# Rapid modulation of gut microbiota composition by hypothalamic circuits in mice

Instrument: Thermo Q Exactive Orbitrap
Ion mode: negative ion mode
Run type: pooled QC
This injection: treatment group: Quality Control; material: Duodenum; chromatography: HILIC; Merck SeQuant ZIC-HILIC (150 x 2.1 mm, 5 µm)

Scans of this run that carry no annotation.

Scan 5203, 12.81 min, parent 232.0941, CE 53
| m/z | rel. int. |
|---|---|
| 70.0773 | 10 |
| 91.9935 | 20 |
| 99.9269 | 100 |
| 115.9222 | 25 |
| 187.9435 | 14 |
| 197.0257 | 16 |
| 198.2367 | 13 |

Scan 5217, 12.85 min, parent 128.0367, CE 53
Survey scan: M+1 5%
| m/z | rel. int. |
|---|---|
| 51.1611 | 5 |
| 61.2366 | 7 |
| 73.6508 | 6 |
| 90.5684 | 8 |
| 110.6103 | 7 |
| 128.0368 | 100 |

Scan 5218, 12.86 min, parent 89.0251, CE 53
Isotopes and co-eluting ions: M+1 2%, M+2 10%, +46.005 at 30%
| m/z | rel. int. |
|---|---|
| 52.4903 | 2 |
| 59.4984 | 2 |
| 70.3379 | 3 |
| 71.0142 | 2 |
| 75.8680 | 2 |
| 79.7011 | 3 |
| 83.6129 | 3 |
| 84.9947 | 3 |
| 85.7431 | 3 |
| 89.0251 | 100 |

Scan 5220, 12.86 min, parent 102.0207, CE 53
| m/z | rel. int. |
|---|---|
| 60.0812 | 71 |
| 60.8857 | 81 |
| 71.6670 | 88 |
| 91.9892 | 100 |

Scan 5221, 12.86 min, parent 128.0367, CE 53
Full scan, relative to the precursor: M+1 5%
| m/z | rel. int. |
|---|---|
| 52.2702 | 23 |
| 57.7131 | 24 |
| 77.3111 | 26 |
| 84.9437 | 100 |
| 89.6235 | 27 |
| 102.1874 | 25 |

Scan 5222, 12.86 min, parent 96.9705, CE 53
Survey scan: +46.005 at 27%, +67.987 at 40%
| m/z | rel. int. |
|---|---|
| 78.9594 | 100 |
| 96.9706 | 7 |

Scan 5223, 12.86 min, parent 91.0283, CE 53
| m/z | rel. int. |
|---|---|
| 52.0754 | 92 |
| 58.0557 | 96 |
| 63.9161 | 100 |
| 69.0045 | 94 |

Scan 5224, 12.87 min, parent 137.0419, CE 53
| m/z | rel. int. |
|---|---|
| 53.5199 | 52 |
| 55.2913 | 49 |
| 62.3899 | 51 |
| 92.0485 | 100 |
| 132.0484 | 56 |

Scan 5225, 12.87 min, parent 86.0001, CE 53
| m/z | rel. int. |
|---|---|
| 53.5008 | 86 |
| 55.0052 | 88 |
| 70.0487 | 100 |

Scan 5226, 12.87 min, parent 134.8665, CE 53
| m/z | rel. int. |
|---|---|
| 65.0145 | 62 |
| 66.0099 | 12 |
| 68.9416 | 11 |
| 71.9782 | 10 |
| 89.0255 | 17 |
| 92.0263 | 100 |
| 98.0311 | 10 |
| 120.0349 | 11 |
| 134.8671 | 59 |

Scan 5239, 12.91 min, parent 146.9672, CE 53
| m/z | rel. int. |
|---|---|
| 61.9884 | 100 |

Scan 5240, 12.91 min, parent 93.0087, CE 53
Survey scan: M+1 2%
| m/z | rel. int. |
|---|---|
| 59.0721 | 36 |
| 93.0104 | 100 |

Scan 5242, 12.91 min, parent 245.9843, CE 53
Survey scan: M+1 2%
| m/z | rel. int. |
|---|---|
| 61.9883 | 100 |

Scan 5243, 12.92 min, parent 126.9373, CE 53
| m/z | rel. int. |
|---|---|
| 58.2707 | 14 |
| 61.9286 | 14 |
| 70.3131 | 15 |
| 82.9465 | 100 |
| 91.9910 | 21 |

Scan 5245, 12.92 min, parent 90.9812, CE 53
| m/z | rel. int. |
|---|---|
| 56.4711 | 87 |
| 58.9891 | 100 |
| 71.0159 | 93 |
| 71.6697 | 93 |
| 72.4739 | 98 |
| 85.3462 | 96 |

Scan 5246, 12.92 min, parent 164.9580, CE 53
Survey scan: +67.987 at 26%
| m/z | rel. int. |
|---|---|
| 78.9594 | 100 |
| 91.9919 | 13 |
| 96.9707 | 20 |
| 145.8486 | 5 |

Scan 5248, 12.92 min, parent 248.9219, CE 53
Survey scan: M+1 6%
| m/z | rel. int. |
|---|---|
| 50.0735 | 22 |
| 61.9885 | 29 |
| 91.9908 | 64 |
| 99.9269 | 100 |
| 191.9957 | 34 |

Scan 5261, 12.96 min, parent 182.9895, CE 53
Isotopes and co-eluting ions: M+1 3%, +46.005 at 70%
| m/z | rel. int. |
|---|---|
| 68.9959 | 100 |
| 112.9871 | 23 |

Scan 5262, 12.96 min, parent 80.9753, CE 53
| m/z | rel. int. |
|---|---|
| 50.5505 | 83 |
| 52.6119 | 98 |
| 56.4559 | 97 |
| 61.5285 | 100 |

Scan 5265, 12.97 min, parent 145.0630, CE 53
| m/z | rel. int. |
|---|---|
| 74.5102 | 71 |
| 90.4617 | 77 |
| 90.6309 | 79 |
| 91.9918 | 96 |
| 94.0458 | 100 |
| 101.9976 | 76 |
| 102.5378 | 77 |
| 104.5511 | 82 |

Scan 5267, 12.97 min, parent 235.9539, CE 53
| m/z | rel. int. |
|---|---|
| 51.0418 | 7 |
| 61.9883 | 100 |
| 110.8776 | 7 |
| 152.9198 | 8 |
| 200.7708 | 9 |

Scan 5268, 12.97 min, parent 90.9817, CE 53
| m/z | rel. int. |
|---|---|
| 57.4332 | 91 |
| 69.6281 | 86 |
| 77.3369 | 83 |
| 78.7540 | 100 |

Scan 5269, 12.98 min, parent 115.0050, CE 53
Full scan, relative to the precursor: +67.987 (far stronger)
| m/z | rel. int. |
|---|---|
| 57.9851 | 72 |
| 62.6360 | 68 |
| 91.9889 | 68 |
| 91.9938 | 100 |

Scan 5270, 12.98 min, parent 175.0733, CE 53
| m/z | rel. int. |
|---|---|
| 75.9776 | 17 |
| 78.9596 | 100 |
| 87.0094 | 42 |
| 91.9910 | 30 |
| 117.0735 | 19 |

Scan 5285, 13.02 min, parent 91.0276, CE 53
| m/z | rel. int. |
|---|---|
| 50.2163 | 82 |
| 70.3088 | 100 |
| 84.5088 | 90 |

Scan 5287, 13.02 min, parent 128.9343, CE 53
| m/z | rel. int. |
|---|---|
| 57.0885 | 26 |
| 69.2302 | 26 |
| 76.5043 | 26 |
| 76.9692 | 29 |
| 77.2916 | 32 |
| 81.1294 | 30 |
| 84.6565 | 26 |
| 84.9438 | 100 |
| 98.3145 | 26 |
| 103.1972 | 29 |
| 122.6442 | 27 |

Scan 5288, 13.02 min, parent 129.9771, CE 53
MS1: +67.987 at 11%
| m/z | rel. int. |
|---|---|
| 61.9883 | 100 |
| 64.9428 | 6 |
| 88.0413 | 9 |
| 91.9913 | 11 |
| 115.9958 | 8 |

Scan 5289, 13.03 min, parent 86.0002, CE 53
| m/z | rel. int. |
|---|---|
| 53.8559 | 15 |
| 72.6404 | 25 |
| 76.0392 | 18 |
| 86.0002 | 100 |

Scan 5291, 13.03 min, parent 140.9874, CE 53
| m/z | rel. int. |
|---|---|
| 52.4157 | 70 |
| 57.6363 | 91 |
| 79.7267 | 75 |
| 114.1909 | 100 |

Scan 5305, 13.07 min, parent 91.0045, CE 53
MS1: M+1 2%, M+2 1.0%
| m/z | rel. int. |
|---|---|
| 63.2056 | 100 |

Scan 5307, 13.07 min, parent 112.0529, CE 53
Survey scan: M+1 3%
| m/z | rel. int. |
|---|---|
| 50.9317 | 6 |
| 55.7593 | 7 |
| 62.2773 | 6 |
| 72.5335 | 6 |
| 73.4762 | 6 |
| 82.0732 | 6 |
| 112.0529 | 100 |

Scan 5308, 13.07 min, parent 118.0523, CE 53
| m/z | rel. int. |
|---|---|
| 50.9843 | 54 |
| 52.0394 | 43 |
| 72.0093 | 64 |
| 74.0253 | 100 |
| 87.9036 | 51 |
| 118.0525 | 63 |

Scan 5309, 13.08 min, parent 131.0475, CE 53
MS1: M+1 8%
| m/z | rel. int. |
|---|---|
| 53.9525 | 48 |
| 54.5288 | 46 |
| 69.1770 | 48 |
| 91.9913 | 100 |
| 110.0263 | 67 |

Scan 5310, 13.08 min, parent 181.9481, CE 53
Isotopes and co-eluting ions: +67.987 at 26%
| m/z | rel. int. |
|---|---|
| 61.9883 | 100 |
| 78.9594 | 35 |
| 91.9899 | 34 |
| 132.8335 | 15 |

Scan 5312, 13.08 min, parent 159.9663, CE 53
| m/z | rel. int. |
|---|---|
| 52.0309 | 7 |
| 61.9884 | 100 |
| 78.9595 | 14 |
| 91.9914 | 10 |
| 105.1015 | 9 |
| 127.8895 | 7 |
| 148.9651 | 8 |

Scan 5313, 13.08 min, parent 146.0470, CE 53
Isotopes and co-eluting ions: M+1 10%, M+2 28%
| m/z | rel. int. |
|---|---|
| 52.9651 | 53 |
| 56.8907 | 72 |
| 91.9899 | 100 |
| 102.0572 | 80 |

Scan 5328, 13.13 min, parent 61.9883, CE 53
| m/z | rel. int. |
|---|---|
| 61.9883 | 100 |

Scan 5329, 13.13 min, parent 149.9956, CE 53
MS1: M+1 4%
| m/z | rel. int. |
|---|---|
| 66.7786 | 50 |
| 84.7820 | 57 |
| 88.9136 | 58 |
| 91.9909 | 100 |
| 113.6266 | 65 |
| 114.2952 | 60 |
| 149.9956 | 73 |

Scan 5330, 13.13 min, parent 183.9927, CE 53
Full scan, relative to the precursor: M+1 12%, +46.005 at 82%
| m/z | rel. int. |
|---|---|
| 68.9959 | 100 |
| 69.9993 | 30 |
| 91.9910 | 21 |
| 92.9648 | 8 |
| 113.9906 | 13 |

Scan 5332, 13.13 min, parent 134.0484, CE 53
| m/z | rel. int. |
|---|---|
| 50.0416 | 11 |
| 53.9724 | 11 |
| 60.0678 | 12 |
| 62.0262 | 15 |
| 72.0173 | 19 |
| 79.0340 | 13 |
| 91.9914 | 13 |
| 107.0375 | 32 |
| 116.0090 | 20 |
| 134.0489 | 100 |

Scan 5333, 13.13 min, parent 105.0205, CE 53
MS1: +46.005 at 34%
| m/z | rel. int. |
|---|---|
| 59.0138 | 100 |
| 68.4890 | 26 |
| 84.8632 | 24 |
| 91.9924 | 46 |
| 98.0423 | 21 |
| 103.3298 | 25 |

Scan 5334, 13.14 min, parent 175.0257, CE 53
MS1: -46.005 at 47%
| m/z | rel. int. |
|---|---|
| 78.9595 | 100 |
| 86.0788 | 26 |
| 87.0095 | 44 |
| 164.0078 | 30 |

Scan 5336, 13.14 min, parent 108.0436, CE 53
| m/z | rel. int. |
|---|---|
| 50.3862 | 15 |
| 50.5993 | 15 |
| 61.9884 | 100 |
| 63.9625 | 51 |
| 64.1328 | 18 |
| 67.4174 | 19 |
| 71.2608 | 23 |
| 71.2863 | 21 |
| 77.0288 | 45 |
| 77.3047 | 19 |

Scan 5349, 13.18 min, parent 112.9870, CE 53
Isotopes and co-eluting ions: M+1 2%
| m/z | rel. int. |
|---|---|
| 68.9959 | 100 |
| 112.9871 | 4 |

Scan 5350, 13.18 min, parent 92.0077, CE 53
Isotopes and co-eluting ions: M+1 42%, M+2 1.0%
| m/z | rel. int. |
|---|---|
| 78.2816 | 100 |
| 79.6855 | 88 |
| 81.8995 | 78 |
| 84.4313 | 80 |
| 88.6671 | 88 |
| 88.9128 | 76 |

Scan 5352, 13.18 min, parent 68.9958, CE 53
| m/z | rel. int. |
|---|---|
| 60.3648 | 100 |

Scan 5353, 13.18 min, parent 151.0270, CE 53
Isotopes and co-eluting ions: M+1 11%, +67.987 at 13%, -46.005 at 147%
| m/z | rel. int. |
|---|---|
| 52.9893 | 60 |
| 91.9905 | 100 |
| 104.0658 | 78 |
| 151.0274 | 97 |

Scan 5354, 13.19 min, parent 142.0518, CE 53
| m/z | rel. int. |
|---|---|
| 53.6937 | 92 |
| 56.4953 | 83 |
| 82.2836 | 98 |
| 91.9899 | 100 |

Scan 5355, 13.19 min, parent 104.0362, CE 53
| m/z | rel. int. |
|---|---|
| 72.0094 | 65 |
| 74.0250 | 100 |
| 82.8853 | 42 |
| 104.0364 | 69 |

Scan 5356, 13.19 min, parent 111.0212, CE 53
| m/z | rel. int. |
|---|---|
| 78.9595 | 100 |
| 91.9912 | 36 |
| 103.9382 | 25 |
| 111.0214 | 67 |

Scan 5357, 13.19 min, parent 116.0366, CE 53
| m/z | rel. int. |
|---|---|
| 51.0208 | 92 |
| 57.6541 | 91 |
| 74.3253 | 100 |
| 91.9953 | 95 |

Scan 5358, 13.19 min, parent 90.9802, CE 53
| m/z | rel. int. |
|---|---|
| 58.3459 | 77 |
| 66.2588 | 74 |
| 67.5911 | 100 |
| 76.0375 | 74 |
| 76.0519 | 73 |
| 84.7190 | 85 |
| 87.2457 | 89 |

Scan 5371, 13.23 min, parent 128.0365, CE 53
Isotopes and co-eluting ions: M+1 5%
| m/z | rel. int. |
|---|---|
| 53.9177 | 7 |
| 56.8666 | 6 |
| 79.8248 | 7 |
| 89.6546 | 9 |
| 106.9474 | 8 |
| 128.0370 | 100 |

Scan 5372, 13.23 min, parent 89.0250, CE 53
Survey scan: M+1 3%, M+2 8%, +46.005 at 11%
| m/z | rel. int. |
|---|---|
| 52.8980 | 2 |
| 55.0244 | 2 |
| 69.9279 | 3 |
| 71.0140 | 3 |
| 89.0251 | 100 |

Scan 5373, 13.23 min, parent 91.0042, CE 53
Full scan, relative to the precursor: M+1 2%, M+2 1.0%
| m/z | rel. int. |
|---|---|
| 63.5618 | 100 |
| 68.4654 | 100 |
| 78.5024 | 99 |

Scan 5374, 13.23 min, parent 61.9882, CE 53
| m/z | rel. int. |
|---|---|
| 61.9884 | 100 |

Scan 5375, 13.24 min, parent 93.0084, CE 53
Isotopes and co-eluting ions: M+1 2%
| m/z | rel. int. |
|---|---|
| 53.5063 | 47 |
| 58.5510 | 40 |
| 59.5685 | 44 |
| 60.4016 | 54 |
| 65.0145 | 69 |
| 66.1182 | 63 |
| 80.2926 | 54 |
| 88.5965 | 50 |
| 93.0104 | 100 |

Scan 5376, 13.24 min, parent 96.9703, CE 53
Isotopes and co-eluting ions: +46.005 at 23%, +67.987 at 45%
| m/z | rel. int. |
|---|---|
| 78.9594 | 100 |
| 96.9706 | 8 |

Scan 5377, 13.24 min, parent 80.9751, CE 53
| m/z | rel. int. |
|---|---|
| 54.8087 | 96 |
| 67.8087 | 100 |

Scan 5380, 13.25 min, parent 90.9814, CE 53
| m/z | rel. int. |
|---|---|
| 56.9220 | 89 |
| 69.2786 | 99 |
| 82.4314 | 91 |
| 83.6145 | 100 |
